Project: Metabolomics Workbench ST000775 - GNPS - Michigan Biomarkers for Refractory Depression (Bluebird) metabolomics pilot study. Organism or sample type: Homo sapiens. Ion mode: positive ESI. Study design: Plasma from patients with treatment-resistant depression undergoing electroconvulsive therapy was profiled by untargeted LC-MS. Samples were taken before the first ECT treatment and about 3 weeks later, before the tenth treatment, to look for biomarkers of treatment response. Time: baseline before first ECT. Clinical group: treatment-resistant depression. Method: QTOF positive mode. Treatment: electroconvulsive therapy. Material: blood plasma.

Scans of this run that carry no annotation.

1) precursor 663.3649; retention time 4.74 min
184.073 | 76 / 185.079 | 15 / 186.083 | 7 / 495.265 | 13 / 605.313 | 5 / 605.342 | 4 / 607.408 | 6 / 645.517 | 5 / 663.373 | 100

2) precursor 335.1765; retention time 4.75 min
57.076 | 7 / 159.087 | 19 / 173.094 | 8 / 173.102 | 8 / 201.050 | 5 / 213.162 | 18 / 215.140 | 4 / 215.149 | 8 / 227.076 | 6 / 241.152 | 9 / 256.959 | 6 / 271.207 | 59 / 279.109 | 42 / 335.181 | 100

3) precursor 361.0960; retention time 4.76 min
83.050 | 5 / 91.054 | 13 / 98.974 | 5 / 127.040 | 6 / 128.039 | 7 / 145.054 | 9 / 147.024 | 12 / 159.075 | 4 / 163.076 | 6 / 164.073 | 20 / 187.116 | 5 / 195.025 | 7 / 223.053 | 14 / 229.009 | 8 / 240.985 | 59 / 305.033 | 12 / 361.092 | 100

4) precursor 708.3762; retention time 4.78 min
88.077 | 11 / 509.184 | 1 / 565.248 | 2 / 621.307 | 15 / 706.095 | 1 / 708.378 | 100

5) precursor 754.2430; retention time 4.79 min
184.072 | 6 / 509.184 | 10 / 565.240 | 31 / 621.309 | 66 / 621.332 | 21 / 694.355 | 100 / 713.267 | 46 / 754.238 | 53

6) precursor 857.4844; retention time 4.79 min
195.036 | 21 / 237.083 | 100

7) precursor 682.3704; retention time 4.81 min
335.180 | 4 / 336.181 | 4 / 454.123 | 6 / 509.185 | 11 / 510.187 | 29 / 565.247 | 6 / 566.245 | 23 / 621.306 | 20 / 622.313 | 100 / 682.365 | 28

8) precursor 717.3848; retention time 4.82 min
97.077 | 53 / 184.073 | 50 / 264.267 | 10 / 265.266 | 4 / 537.479 | 6 / 537.496 | 3 / 621.278 | 13 / 621.311 | 19 / 644.278 | 6 / 699.551 | 34 / 699.581 | 7 / 717.380 | 100

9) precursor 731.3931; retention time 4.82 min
109.077 | 3 / 111.093 | 71 / 184.068 | 15 / 184.085 | 8 / 643.275 | 8 / 643.292 | 6 / 713.477 | 21 / 713.527 | 6 / 731.392 | 100

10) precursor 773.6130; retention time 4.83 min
153.137 | 4 / 184.074 | 28 / 191.144 | 3 / 219.174 | 11 / 566.244 | 3 / 622.299 | 1 / 622.330 | 2 / 643.293 | 3 / 755.608 | 1 / 756.483 | 3 / 773.612 | 100

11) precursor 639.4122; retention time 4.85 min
223.053 | 9 / 224.057 | 6 / 271.208 | 8 / 272.211 | 9 / 279.117 | 11 / 280.120 | 9 / 335.179 | 13 / 336.182 | 15 / 453.124 | 13 / 454.127 | 16 / 509.185 | 25 / 510.188 | 38 / 565.249 | 15 / 566.250 | 51 / 621.311 | 9 / 622.311 | 100 / 623.947 | 9 / 624.141 | 7

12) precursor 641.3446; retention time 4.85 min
511.189 | 12 / 512.195 | 16 / 567.251 | 5 / 568.256 | 15 / 623.313 | 6 / 624.318 | 100 / 641.344 | 16

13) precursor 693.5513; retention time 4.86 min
184.074 | 41 / 185.079 | 2 / 621.301 | 2 / 675.542 | 2 / 693.551 | 100

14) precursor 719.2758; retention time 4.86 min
184.074 | 54 / 701.553 | 7 / 719.275 | 100

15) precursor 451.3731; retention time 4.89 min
57.073 | 13 / 59.063 | 12 / 151.079 | 11 / 165.091 | 15 / 177.094 | 16 / 179.105 | 18 / 233.157 | 14 / 237.141 | 20 / 251.163 | 16 / 265.176 | 13 / 279.192 | 10 / 307.221 | 19 / 307.235 | 15 / 321.241 | 23 / 335.261 | 15 / 390.962 | 20 / 391.319 | 33 / 451.375 | 100

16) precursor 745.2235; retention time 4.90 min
59.063 | 30 / 125.108 | 42 / 184.070 | 9 / 184.079 | 3 / 278.243 | 4 / 620.889 | 8 / 643.294 | 5 / 745.224 | 100

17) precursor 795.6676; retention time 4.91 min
117.091 | 4 / 175.132 | 10 / 233.175 | 6 / 291.220 | 4 / 483.353 | 100 / 778.638 | 28 / 795.662 | 58

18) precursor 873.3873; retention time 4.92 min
59.063 | 10 / 195.036 | 32 / 253.089 | 100 / 679.362 | 99 / 815.320 | 5 / 815.345 | 4

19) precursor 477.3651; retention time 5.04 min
59.063 | 57 / 195.032 | 6 / 215.143 | 4 / 223.052 | 4 / 239.135 | 5 / 279.119 | 7 / 335.162 | 6 / 417.155 | 28 / 460.288 | 4 / 477.372 | 100

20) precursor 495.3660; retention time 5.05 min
125.060 | 9 / 153.055 | 21 / 419.351 | 100 / 495.371 | 64

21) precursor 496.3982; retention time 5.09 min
133.087 | 9 / 153.054 | 16 / 155.073 | 9 / 184.072 | 25 / 191.179 | 6 / 283.176 | 49 / 317.321 | 24 / 335.331 | 37 / 353.343 | 20 / 391.316 | 6 / 419.351 | 46 / 420.355 | 100 / 436.335 | 12 / 455.317 | 18 / 455.359 | 5 / 461.361 | 7 / 478.332 | 7 / 479.373 | 31

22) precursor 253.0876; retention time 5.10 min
59.063 | 49 / 116.969 | 82 / 134.978 | 7 / 195.037 | 100

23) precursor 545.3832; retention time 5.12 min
59.067 | 16 / 195.041 | 6 / 351.343 | 3 / 425.049 | 12 / 427.019 | 20 / 443.174 | 6 / 485.382 | 3 / 527.463 | 6 / 545.383 | 100

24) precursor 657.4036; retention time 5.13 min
116.967 | 6 / 184.075 | 5 / 195.035 | 100 / 448.990 | 12 / 509.030 | 8 / 537.315 | 5 / 639.464 | 4 / 657.403 | 28

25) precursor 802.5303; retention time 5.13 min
184.074 | 20 / 697.537 | 1 / 698.542 | 2 / 784.581 | 23 / 802.531 | 100

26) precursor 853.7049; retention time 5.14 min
175.132 | 6 / 184.074 | 7 / 233.173 | 5 / 541.390 | 100 / 697.511 | 12 / 697.538 | 5 / 754.524 | 11 / 836.630 | 4 / 836.672 | 10 / 836.709 | 18 / 853.704 | 49

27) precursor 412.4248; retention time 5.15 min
55.054 | 4 / 59.062 | 78 / 83.088 | 11 / 100.114 | 51 / 148.888 | 16 / 148.901 | 5 / 217.023 | 57 / 218.026 | 72 / 232.980 | 71 / 251.001 | 38 / 293.005 | 100 / 311.023 | 14 / 311.041 | 7 / 352.042 | 18 / 352.057 | 40 / 395.366 | 28 / 395.392 | 8 / 412.424 | 38

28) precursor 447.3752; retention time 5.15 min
59.062 | 6 / 116.967 | 7 / 165.090 | 6 / 195.034 | 54 / 253.089 | 26 / 371.054 | 8 / 389.063 | 7 / 429.388 | 100

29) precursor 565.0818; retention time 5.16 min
116.967 | 6 / 195.037 | 30 / 268.952 | 4 / 311.004 | 5 / 329.007 | 14 / 353.044 | 5 / 371.055 | 100 / 565.090 | 5

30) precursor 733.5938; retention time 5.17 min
184.073 | 36 / 675.542 | 100 / 733.591 | 13
